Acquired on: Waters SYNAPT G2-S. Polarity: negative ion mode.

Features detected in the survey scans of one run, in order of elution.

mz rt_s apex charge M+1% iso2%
862.9163 345 2.2e2 - - -
426.9212 345 2.1e2 - - -
403.0877 345 1.9e2 - - -
330.0795 345 1.3e2 - - -
531.0567 345 5.0e2 1 31 -
669.7644 345 4.9e2 2 100 -
871.4954 345 4.5e2 1 50 -
261.1267 345 3.9e2 - - -
706.1153 345 2.8e2 - - -
529.2576 345 2.7e2 - - -
599.0429 345 2.4e2 - - -
428.2862 345 4.9e2 - - -
376.0856 345 4.0e2 - - -
175.9587 345 2.3e2 - - -
553.2958 345 1.7e2 - - -
896.8965 346 4.2e2 2 108 -
206.9725 346 2.2e2 - - -
244.8880 346 1.9e2 - - -
295.1387 346 4.9e2 - - -
617.1331 346 3.4e2 - - -
358.8731 346 2.8e2 - - -
138.0017 346 2.4e2 - - -
151.9230 346 2.4e2 - - -
639.1135 346 2.1e2 - - -
224.9387 346 1.1e2 - - -
363.1274 346 2.4e2 - - -
807.1303 346 2.3e2 - - -
670.7664 346 2.1e2 - - -
659.7794 346 4.9e2 2 66 -
387.1249 346 3.2e2 - - -
300.1923 347 4.4e2 - - -
520.9086 347 4.0e2 - - -
158.9779 347 3.0e2 - - -
528.2624 347 2.6e2 - - -
96.9693 347 2.6e2 - - -
184.9501 347 2.3e2 - - -
908.3867 347 1.9e2 - - -
360.1265 347 1.7e2 - - -
156.8945 347 1.6e2 - - -
506.0898 347 3.9e2 - - -
272.8821 347 3.1e2 - - -
534.8396 347 3.0e2 - - -
392.8492 347 2.3e2 - - -
315.1333 347 2.1e2 - - -
582.8797 347 1.7e2 - - -
213.0375 347 1.7e2 - - -
1135.5949 347 1.2e2 - - -
256.0789 347 6.7e2 - - -
248.9086 347 2.9e2 - - -
260.0524 347 2.0e2 - - -
293.1252 347 1.6e2 - - -
300.9020 347 1.5e2 - - -
718.7997 347 6.1e2 2 96 -
238.9310 347 3.4e2 - - -
324.9232 347 3.2e2 - - -
514.8903 347 2.4e2 - - -
186.8732 347 2.0e2 - - -
131.0716 347 3.9e2 - - -
236.1394 347 3.3e2 - - -
729.7869 347 3.0e2 - - -
446.9041 347 2.6e2 - - -
256.9548 347 2.4e2 - - -
255.2322 347 2.2e2 - - -
281.1087 347 2.0e2 - - -
548.1132 347 1.9e2 - - -
512.1116 348 5.0e2 - - -
409.0909 348 4.2e2 - - -
326.1307 348 3.4e2 - - -
102.9567 348 2.7e2 - - -
339.8659 348 2.3e2 - - -
583.2469 348 2.2e2 - - -
260.1507 348 2.2e2 - - -
427.2338 348 2.1e2 - - -
655.3374 348 2.1e2 - - -
426.9215 348 1.5e2 - - -
433.1116 348 6.1e2 - - -
146.9610 348 5.7e2 - - -
236.1413 348 3.3e2 - - -
244.8836 348 2.3e2 - - -
370.0681 348 2.3e2 - - -
296.6153 348 2.1e2 - - -
300.1055 348 4.2e2 - - -
1037.5345 348 3.1e2 - - -
648.3098 348 2.6e2 - - -
892.4507 349 4.7e2 - - -
985.0103 349 2.9e2 - - -
782.1292 349 2.1e2 - - -
513.2564 349 2.0e2 - - -
306.9189 349 1.8e2 - - -
154.9472 349 3.8e2 - - -
659.7696 349 3.0e2 - - -
166.9920 349 3.0e2 - - -
395.2024 349 2.3e2 - - -
274.8839 349 1.5e2 - - -
243.8795 350 3.9e2 - - -
606.0700 350 3.0e2 - - -
272.0608 350 2.6e2 - - -
340.8344 350 1.8e2 - - -
278.1058 350 2.3e2 - - -
188.9491 350 2.2e2 - - -
